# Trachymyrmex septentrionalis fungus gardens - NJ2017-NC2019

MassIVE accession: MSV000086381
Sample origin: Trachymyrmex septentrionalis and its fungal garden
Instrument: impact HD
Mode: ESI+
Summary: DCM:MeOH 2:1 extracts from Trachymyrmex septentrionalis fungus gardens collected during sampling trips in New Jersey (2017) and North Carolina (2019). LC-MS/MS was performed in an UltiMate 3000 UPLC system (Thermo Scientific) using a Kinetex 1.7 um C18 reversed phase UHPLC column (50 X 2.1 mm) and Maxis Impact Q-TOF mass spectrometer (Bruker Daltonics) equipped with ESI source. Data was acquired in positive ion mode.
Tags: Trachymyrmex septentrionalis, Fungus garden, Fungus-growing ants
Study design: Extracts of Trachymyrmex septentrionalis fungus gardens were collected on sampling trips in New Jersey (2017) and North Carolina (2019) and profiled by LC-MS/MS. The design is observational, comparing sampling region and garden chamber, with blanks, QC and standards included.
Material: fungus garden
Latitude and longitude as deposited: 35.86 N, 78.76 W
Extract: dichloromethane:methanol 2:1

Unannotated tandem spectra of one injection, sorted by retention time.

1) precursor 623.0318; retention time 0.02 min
m/z 623.032  100 | 558.016  30 | 541.007  10 | 540.004  93 | 478.984  5 | 477.985  31 | 475.990  18 | 457.979  6 | 455.983  18 | 415.967  13 | 413.971  12 | 393.963  19 | 373.957  4 | 353.947  4 | 351.951  7 | 331.944  9 | 289.932  5 | 287.936  4.

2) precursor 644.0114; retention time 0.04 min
m/z 644.010  100 | 637.970  7 | 603.026  5 | 602.024  42 | 582.013  6 | 518.009  10.

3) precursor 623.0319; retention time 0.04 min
m/z 623.032  100 | 558.014  24 | 541.007  9 | 540.005  77 | 477.985  32 | 475.991  19 | 457.980  4 | 455.983  16 | 415.967  11 | 413.972  10 | 393.963  18 | 351.950  6 | 331.945  8 | 289.931  5 | 269.924  4.

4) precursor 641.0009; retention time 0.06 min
m/z 604.018  11 | 603.037  12 | 602.023  100.

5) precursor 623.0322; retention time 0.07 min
m/z 623.031  100 | 558.015  29 | 541.006  10 | 540.004  92 | 477.985  33 | 475.990  19 | 457.979  6 | 455.983  17 | 415.967  12 | 413.969  12 | 393.963  20 | 373.957  4 | 353.947  4 | 351.952  8 | 331.945  10 | 291.928  4 | 289.930  5 | 269.924  4.

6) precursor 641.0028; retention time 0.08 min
m/z 603.030  19 | 602.024  100.

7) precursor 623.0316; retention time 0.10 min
m/z 623.032  100 | 558.014  28 | 541.006  8 | 540.004  88 | 477.985  34 | 475.991  18 | 457.980  5 | 455.983  17 | 415.966  10 | 413.971  11 | 395.961  4 | 393.964  20 | 353.947  4 | 351.951  8 | 331.944  10 | 290.915  4 | 289.931  6.

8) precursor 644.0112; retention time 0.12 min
m/z 644.009  100 | 639.976  5 | 603.025  6 | 602.023  30.

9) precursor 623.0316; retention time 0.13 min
m/z 623.032  100 | 559.016  4 | 558.015  31 | 541.005  10 | 540.004  88 | 477.986  36 | 475.990  20 | 457.979  5 | 455.982  18 | 415.966  14 | 413.971  12 | 393.963  18 | 373.957  4 | 353.947  4 | 351.951  6 | 331.944  10 | 289.932  7 | 269.923  5.

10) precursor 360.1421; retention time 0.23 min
m/z 205.049  4 | 164.041  4 | 163.038  27 | 145.027  93 | 128.016  4 | 127.014  76 | 115.012  9 | 109.001  24 | 100.995  3 | 99.015  9 | 96.999  35 | 91.010  6 | 87.014  6 | 86.001  3 | 84.998  100 | 81.003  6 | 72.996  3 | 69.000  7.

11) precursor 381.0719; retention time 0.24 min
m/z 381.070  19 | 379.110  7 | 265.062  8 | 239.035  8 | 235.050  15 | 233.036  10 | 231.068  34 | 231.028  8 | 221.035  16 | 217.050  53 | 205.052  28 | 203.034  38 | 193.036  14 | 189.054  8 | 187.039  37 | 175.037  100 | 157.015  9 | 154.994  7.

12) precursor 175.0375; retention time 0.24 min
m/z 118.060  100 | 114.028  33 | 100.981  10 | 98.033  10 | 94.037  5 | 87.014  11 | 86.029  22.

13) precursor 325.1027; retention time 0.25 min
m/z 235.052  8 | 211.049  5 | 193.038  11 | 192.070  5 | 175.037  100 | 157.013  7 | 148.037  8 | 145.026  26 | 139.002  6 | 130.025  5 | 127.014  34 | 116.043  9 | 115.011  6 | 109.001  11 | 96.999  23 | 86.001  5 | 84.997  53 | 69.001  8.

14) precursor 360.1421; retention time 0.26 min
m/z 193.036  4 | 164.040  3 | 163.039  20 | 146.030  5 | 145.026  66 | 128.017  5 | 127.014  64 | 115.012  8 | 109.001  31 | 99.016  11 | 96.999  34 | 91.010  7 | 87.013  5 | 86.001  3 | 84.998  100 | 81.002  10 | 69.001  8.

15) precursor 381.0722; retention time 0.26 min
m/z 250.078  26 | 235.051  28 | 231.068  43 | 217.053  22 | 211.050  24 | 203.035  18 | 200.042  18 | 193.037  18 | 189.057  15 | 187.036  42 | 176.045  17 | 175.036  100 | 148.038  17 | 138.031  19 | 130.025  20 | 118.061  21 | 102.028  14 | 97.002  15.

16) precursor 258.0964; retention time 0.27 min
m/z 258.096  5 | 235.051  3 | 184.054  58 | 166.042  10 | 142.987  3 | 125.017  3 | 124.975  100 | 124.014  60 | 105.082  3 | 104.079  65 | 98.956  14 | 86.066  23.

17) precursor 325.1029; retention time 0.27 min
m/z 235.050  8 | 193.036  7 | 192.070  11 | 175.037  58 | 172.028  6 | 145.026  37 | 142.027  6 | 136.039  6 | 130.025  10 | 127.013  45 | 124.999  6 | 116.045  6 | 115.011  8 | 109.001  24 | 96.999  22 | 84.998  100 | 81.003  7 | 69.000  10.

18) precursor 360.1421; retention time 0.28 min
m/z 172.030  4 | 163.037  14 | 162.014  5 | 156.015  4 | 154.026  7 | 146.031  5 | 145.027  63 | 127.014  72 | 115.011  6 | 109.001  21 | 99.015  7 | 97.000  33 | 91.009  6 | 87.013  6 | 86.001  4 | 84.997  100 | 81.002  7 | 69.001  9.

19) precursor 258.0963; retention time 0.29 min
m/z 258.096  7 | 184.054  47 | 166.041  10 | 157.012  3 | 125.017  8 | 124.974  97 | 124.014  100 | 104.079  54 | 98.954  12 | 86.066  26 | 84.997  3 | 71.040  4.

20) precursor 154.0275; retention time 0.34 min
m/z 154.028  50 | 136.014  41 | 124.014  5 | 118.003  11 | 109.023  35 | 108.017  100 | 107.007  6 | 106.003  8 | 93.004  7 | 92.020  11 | 90.005  20 | 81.023  5 | 80.018  59 | 65.005  8.

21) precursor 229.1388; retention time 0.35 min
m/z 229.139  80 | 170.061  4 | 143.066  7 | 142.063  100 | 124.049  6 | 116.045  6 | 114.065  3 | 114.029  11 | 98.031  5 | 96.052  7 | 84.051  8 | 70.032  13.

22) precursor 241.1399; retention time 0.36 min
m/z 241.140  100 | 213.139  2 | 207.971  1 | 207.030  1 | 197.082  2 | 196.080  12 | 194.065  1 | 180.043  1 | 168.082  3 | 144.076  3 | 128.081  4 | 126.031  2 | 120.053  1 | 120.017  1 | 100.086  1 | 98.032  1 | 84.050  6 | 70.029  1.

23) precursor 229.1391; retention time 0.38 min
m/z 229.139  87 | 143.066  8 | 142.063  100 | 124.049  5 | 114.028  8 | 96.051  6 | 84.049  4 | 70.032  18.

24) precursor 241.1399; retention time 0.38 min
m/z 241.139  100 | 225.980  2 | 221.087  1 | 196.079  12 | 168.080  2 | 158.058  1 | 144.079  3 | 140.993  1 | 128.081  3 | 100.083  2 | 84.051  6.

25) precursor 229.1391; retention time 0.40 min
m/z 229.139  81 | 170.060  4 | 143.066  8 | 142.063  100 | 124.051  4 | 116.045  3 | 114.028  9 | 96.050  4 | 70.033  15.

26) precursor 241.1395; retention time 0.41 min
m/z 241.140  100 | 213.143  3 | 197.077  2 | 196.077  15 | 168.082  2 | 162.034  1 | 144.082  2 | 128.083  6 | 126.029  2 | 121.002  2 | 98.067  4 | 84.050  4.

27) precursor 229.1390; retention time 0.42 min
m/z 229.139  80 | 170.060  4 | 143.067  9 | 142.063  100 | 126.066  3 | 124.049  4 | 116.044  3 | 114.065  8 | 114.029  12 | 96.050  6 | 70.032  21.

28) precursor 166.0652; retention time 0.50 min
m/z 121.058  6 | 120.055  100 | 107.021  4 | 104.028  5 | 103.026  86 | 93.041  4 | 91.025  11 | 84.930  4 | 79.023  5.

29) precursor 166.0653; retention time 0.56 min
m/z 121.057  9 | 120.055  100 | 104.029  9 | 103.026  88 | 93.040  9 | 91.024  10 | 79.023  7 | 77.007  6.

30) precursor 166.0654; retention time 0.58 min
m/z 121.058  14 | 120.055  100 | 105.015  4 | 104.029  8 | 103.026  93 | 93.040  10 | 91.024  12 | 79.023  5 | 77.007  3.

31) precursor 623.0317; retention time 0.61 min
m/z 623.031  100 | 558.015  29 | 541.006  9 | 540.005  88 | 477.986  37 | 475.990  21 | 457.978  6 | 455.982  20 | 415.965  13 | 413.971  13 | 393.963  22 | 353.948  5 | 351.952  7 | 331.944  13 | 329.948  4 | 291.928  4 | 289.932  5 | 269.925  5.

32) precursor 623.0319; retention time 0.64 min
m/z 623.032  100 | 558.016  29 | 541.006  11 | 540.004  90 | 477.986  36 | 475.990  23 | 457.978  6 | 455.983  20 | 415.965  13 | 413.972  14 | 395.959  4 | 393.965  20 | 373.958  5 | 353.947  5 | 351.951  8 | 331.944  11 | 329.948  4 | 289.932  7.

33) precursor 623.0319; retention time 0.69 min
m/z 623.032  100 | 558.015  27 | 541.006  9 | 540.004  81 | 477.985  34 | 475.990  18 | 457.978  5 | 455.983  16 | 415.966  12 | 413.971  13 | 395.959  4 | 393.964  18 | 351.952  7 | 331.943  11 | 311.937  4 | 290.915  4 | 289.932  5 | 269.924  5.

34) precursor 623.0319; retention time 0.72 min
m/z 623.032  100 | 558.015  31 | 541.006  12 | 540.004  100 | 477.986  36 | 475.990  22 | 457.981  7 | 455.982  21 | 415.966  13 | 413.971  14 | 395.959  5 | 393.964  23 | 353.946  5 | 351.951  10 | 331.944  13 | 291.925  5 | 289.931  8 | 269.924  5.

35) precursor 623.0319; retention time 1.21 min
m/z 623.032  100 | 558.014  29 | 541.006  10 | 540.004  87 | 478.984  4 | 477.985  35 | 475.990  21 | 457.978  5 | 455.983  19 | 415.966  13 | 413.971  12 | 395.960  4 | 393.964  23 | 353.948  5 | 351.952  8 | 331.943  12 | 289.931  6 | 269.924  4.

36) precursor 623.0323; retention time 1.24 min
m/z 623.031  100 | 559.016  5 | 558.016  29 | 541.005  11 | 540.004  97 | 477.985  40 | 475.990  20 | 457.978  6 | 455.983  21 | 415.966  12 | 413.971  15 | 393.964  23 | 351.952  9 | 331.943  12 | 291.928  5 | 289.932  6 | 287.936  5 | 125.967  5.

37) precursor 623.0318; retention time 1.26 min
m/z 623.031  100 | 558.015  32 | 541.008  12 | 540.004  96 | 478.985  4 | 477.985  37 | 475.990  21 | 457.978  6 | 455.982  18 | 415.967  13 | 413.972  15 | 393.964  24 | 353.947  6 | 351.953  9 | 331.944  12 | 289.932  8 | 287.934  5 | 269.925  5.

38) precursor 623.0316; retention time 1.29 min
m/z 623.031  99 | 558.014  33 | 541.008  11 | 540.004  100 | 478.985  5 | 477.985  38 | 475.990  22 | 457.976  6 | 455.983  21 | 415.967  14 | 413.971  14 | 393.964  24 | 353.948  5 | 351.951  10 | 331.944  13 | 329.949  4 | 289.931  7 | 125.966  5.

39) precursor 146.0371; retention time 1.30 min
m/z 146.037  100 | 128.026  6 | 118.038  14 | 117.031  5 | 104.022  9 | 91.024  14 | 77.006  5.

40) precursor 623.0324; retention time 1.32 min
m/z 623.031  100 | 559.018  4 | 558.015  32 | 541.006  11 | 540.004  90 | 477.986  35 | 475.990  21 | 457.979  6 | 455.984  19 | 415.968  12 | 413.970  12 | 393.964  21 | 351.953  8 | 333.940  4 | 331.945  13 | 289.931  7 | 287.936  5 | 125.966  4.

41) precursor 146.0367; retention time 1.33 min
m/z 146.037  100 | 128.024  9 | 121.994  5 | 118.039  13 | 117.030  17 | 104.021  7 | 91.026  6 | 77.006  5.

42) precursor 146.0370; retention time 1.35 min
m/z 146.037  100 | 128.024  9 | 118.039  13 | 117.032  13 | 104.022  7 | 91.024  19 | 84.929  6 | 65.004  6.

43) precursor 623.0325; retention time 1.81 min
m/z 623.032  100 | 558.016  30 | 541.006  11 | 540.004  89 | 477.985  38 | 475.991  19 | 457.979  5 | 455.983  18 | 415.967  12 | 413.971  16 | 393.964  24 | 373.956  4 | 351.952  10 | 331.944  11 | 291.927  4 | 290.916  4 | 289.932  7 | 269.925  5.

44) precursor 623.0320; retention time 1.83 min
m/z 623.032  100 | 558.015  28 | 541.007  11 | 540.004  89 | 477.985  36 | 475.989  20 | 457.978  7 | 455.983  19 | 415.969  14 | 413.970  13 | 395.962  5 | 393.964  21 | 353.945  5 | 351.952  10 | 331.944  11 | 290.916  4 | 289.933  8 | 269.924  4.

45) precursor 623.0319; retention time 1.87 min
m/z 623.032  100 | 558.015  29 | 541.007  8 | 540.004  84 | 477.986  35 | 475.990  19 | 457.978  5 | 455.983  15 | 415.966  10 | 413.971  12 | 393.963  17 | 353.944  4 | 351.950  6 | 331.943  9 | 289.931  5.

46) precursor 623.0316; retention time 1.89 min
m/z 623.031  100 | 558.015  29 | 541.008  9 | 540.004  90 | 478.985  4 | 477.985  34 | 475.990  20 | 457.981  5 | 455.983  18 | 415.967  13 | 413.971  13 | 393.964  21 | 353.947  5 | 351.952  8 | 331.944  10 | 290.916  5 | 289.933  6 | 125.966  5.

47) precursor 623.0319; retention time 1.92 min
m/z 623.031  100 | 558.015  31 | 541.007  9 | 540.004  92 | 477.986  35 | 475.990  19 | 457.981  5 | 455.982  18 | 415.967  15 | 413.971  15 | 393.963  22 | 373.957  4 | 353.947  5 | 351.952  7 | 331.944  11 | 329.949  4 | 290.916  6 | 289.932  7.

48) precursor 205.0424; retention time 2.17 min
m/z 205.044  20 | 159.030  4 | 148.035  10 | 148.016  13 | 147.032  100 | 131.033  8 | 130.007  8 | 129.021  9 | 120.018  10 | 92.019  5.

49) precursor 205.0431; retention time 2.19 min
m/z 205.043  25 | 174.960  3 | 161.048  7 | 148.016  5 | 147.033  100 | 132.019  7 | 131.033  3 | 130.004  10 | 129.019  6 | 120.020  5 | 92.019  5.

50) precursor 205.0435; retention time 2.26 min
m/z 205.043  26 | 161.049  7 | 148.016  22 | 147.032  100 | 132.019  10 | 130.004  8 | 129.020  8 | 120.018  9 | 92.019  6.

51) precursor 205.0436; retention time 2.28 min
m/z 205.043  26 | 161.051  4 | 148.019  13 | 147.033  100 | 132.019  8 | 130.004  12 | 129.020  5 | 98.947  4 | 92.018  8.

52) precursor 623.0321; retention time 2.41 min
m/z 623.032  100 | 558.015  32 | 541.007  11 | 540.005  96 | 477.986  37 | 475.989  22 | 457.980  8 | 455.983  19 | 415.966  15 | 413.971  14 | 395.960  5 | 393.964  26 | 373.956  5 | 351.951  8 | 333.941  4 | 331.944  10 | 290.917  5 | 289.932  6.

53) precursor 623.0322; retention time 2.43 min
m/z 623.032  100 | 558.015  31 | 541.006  9 | 540.004  91 | 477.986  38 | 475.990  22 | 457.979  5 | 455.983  18 | 415.967  12 | 413.971  13 | 395.961  4 | 393.965  22 | 373.958  4 | 353.947  4 | 351.953  7 | 331.945  11 | 290.917  4 | 289.933  7.

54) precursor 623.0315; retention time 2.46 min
m/z 623.032  100 | 558.015  31 | 541.006  8 | 540.004  88 | 477.986  35 | 475.990  19 | 457.980  6 | 455.983  17 | 415.966  11 | 413.970  12 | 393.965  20 | 353.948  5 | 351.952  8 | 331.945  11 | 311.938  4 | 291.929  4 | 289.932  7 | 125.967  4.

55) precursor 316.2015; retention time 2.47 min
m/z 316.200  11 | 209.054  4 | 177.075  4 | 159.090  6 | 147.054  5 | 123.091  27 | 123.053  7 | 115.011  22 | 102.063  100 | 84.050  11 | 81.038  6.

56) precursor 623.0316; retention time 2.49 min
m/z 623.032  100 | 559.018  4 | 558.015  31 | 541.008  10 | 540.004  93 | 478.985  4 | 477.985  34 | 475.989  22 | 457.980  5 | 455.983  18 | 415.967  12 | 413.971  12 | 393.965  19 | 353.948  5 | 351.952  7 | 331.944  10 | 290.917  4 | 289.933  6.

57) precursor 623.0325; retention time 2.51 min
m/z 623.031  100 | 558.015  28 | 541.006  10 | 540.004  94 | 477.985  34 | 475.990  24 | 457.979  6 | 455.982  19 | 415.965  14 | 413.971  13 | 393.964  22 | 373.956  4 | 353.947  4 | 351.952  9 | 331.945  12 | 291.926  4 | 289.930  6 | 269.924  4.

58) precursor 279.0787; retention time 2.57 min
m/z 279.079  11 | 213.096  26 | 205.029  3 | 204.026  59 | 186.014  32 | 156.992  3 | 155.990  48 | 125.064  6 | 124.061  100 | 123.054  4 | 122.045  9 | 110.033  4 | 109.020  5 | 108.017  63 | 107.033  4 | 95.031  7 | 92.020  29.

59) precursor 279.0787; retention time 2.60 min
m/z 279.077  9 | 213.097  21 | 204.026  51 | 186.014  27 | 155.989  41 | 125.065  7 | 125.046  4 | 124.061  100 | 123.054  4 | 122.046  8 | 110.033  3 | 109.020  4 | 108.017  63 | 95.031  5 | 92.020  29.

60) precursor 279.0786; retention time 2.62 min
m/z 279.078  11 | 213.096  21 | 205.030  4 | 204.026  53 | 186.014  26 | 155.989  44 | 125.064  7 | 125.046  3 | 124.061  100 | 123.054  3 | 122.045  10 | 109.021  5 | 108.017  65 | 95.031  5 | 93.026  4 | 92.020  30.

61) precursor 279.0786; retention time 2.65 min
m/z 279.078  8 | 214.098  5 | 213.096  20 | 204.026  47 | 186.014  25 | 155.989  45 | 125.063  4 | 125.046  4 | 124.061  100 | 123.052  3 | 122.047  10 | 120.055  10 | 110.033  3 | 109.020  4 | 108.017  68 | 95.032  5 | 92.020  28 | 65.005  4.

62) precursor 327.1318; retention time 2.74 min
m/z 327.134  48 | 325.151  100 | 309.157  17 | 267.108  10 | 219.022  10 | 201.078  11 | 129.044  12 | 121.076  11 | 116.080  27 | 107.024  11 | 105.043  12 | 95.056  9 | 79.025  10.

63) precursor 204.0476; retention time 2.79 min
m/z 163.037  5 | 162.034  100 | 144.021  43 | 116.023  23 | 89.007  5.

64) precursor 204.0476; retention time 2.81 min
m/z 163.037  11 | 162.034  100 | 144.021  44 | 116.023  15 | 89.009  8.

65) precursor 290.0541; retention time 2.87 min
m/z 272.042  15 | 255.034  14 | 254.030  100 | 227.038  5 | 226.035  15 | 216.051  7 | 202.032  7 | 200.051  5 | 199.044  12 | 198.037  32 | 188.015  10 | 171.044  6 | 170.040  27 | 153.020  47 | 152.013  6 | 136.015  7 | 124.014  7 | 109.025  8.

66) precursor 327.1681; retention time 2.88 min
m/z 327.169  100 | 325.152  53 | 325.111  5 | 309.160  10 | 307.142  7 | 265.167  4 | 254.028  8 | 251.107  5 | 215.041  6 | 209.061  4 | 195.048  4 | 151.017  4 | 149.073  8 | 142.042  4 | 121.042  4 | 109.072  5 | 107.059  4 | 91.024  4.

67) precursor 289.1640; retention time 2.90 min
m/z 272.044  13 | 255.036  14 | 254.031  100 | 243.041  6 | 230.031  6 | 226.034  16 | 202.031  7 | 199.043  12 | 198.037  35 | 188.016  10 | 170.039  33 | 154.025  7 | 153.020  34 | 136.015  9 | 133.076  5 | 124.014  11 | 109.025  9 | 85.009  6.

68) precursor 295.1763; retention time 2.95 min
m/z 295.176  100 | 293.125  13 | 205.035  6 | 163.006  6 | 149.039  7 | 145.044  6 | 143.063  6 | 137.035  7 | 131.064  5 | 105.041  7 | 79.023  8.

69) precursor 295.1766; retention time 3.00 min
m/z 295.176  100 | 293.158  4 | 293.125  5 | 187.125  5 | 164.014  13 | 160.021  4 | 159.025  4 | 147.055  5 | 145.041  5 | 124.051  4 | 120.053  4 | 107.057  7 | 93.039  4.

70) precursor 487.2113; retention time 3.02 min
m/z 487.212  100 | 485.269  6 | 355.164  4 | 335.087  13 | 290.050  4 | 275.062  5 | 189.107  2 | 171.096  2 | 167.050  2 | 163.128  2 | 120.055  2 | 96.999  2.

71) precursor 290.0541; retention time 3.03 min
m/z 290.054  43 | 272.042  16 | 254.031  46 | 245.053  11 | 244.045  32 | 228.049  20 | 227.039  26 | 226.034  100 | 216.049  51 | 198.037  11 | 182.040  10 | 164.013  13 | 153.019  70 | 152.012  21 | 137.023  11 | 124.014  16 | 121.003  10 | 109.025  10.

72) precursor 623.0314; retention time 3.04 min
m/z 623.031  100 | 558.015  27 | 541.006  10 | 540.004  87 | 478.985  4 | 477.985  37 | 475.989  21 | 457.979  5 | 455.983  17 | 415.965  13 | 413.971  13 | 393.964  20 | 353.946  4 | 351.951  7 | 331.944  11 | 329.947  4 | 289.931  6 | 269.923  4.

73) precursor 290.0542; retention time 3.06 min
m/z 290.055  29 | 272.041  15 | 254.031  38 | 244.046  25 | 228.049  19 | 227.040  28 | 226.034  100 | 216.049  42 | 198.037  12 | 182.041  11 | 170.039  11 | 164.014  13 | 153.020  70 | 152.012  16 | 137.023  10 | 136.015  11 | 124.014  13 | 121.003  12.

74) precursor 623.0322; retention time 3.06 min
m/z 623.032  100 | 558.016  27 | 541.006  10 | 540.004  86 | 478.987  4 | 477.986  32 | 475.990  21 | 457.980  7 | 455.983  16 | 415.965  12 | 413.971  11 | 393.964  20 | 355.166  5 | 353.947  4 | 351.952  7 | 331.945  9 | 329.949  4 | 289.930  4.
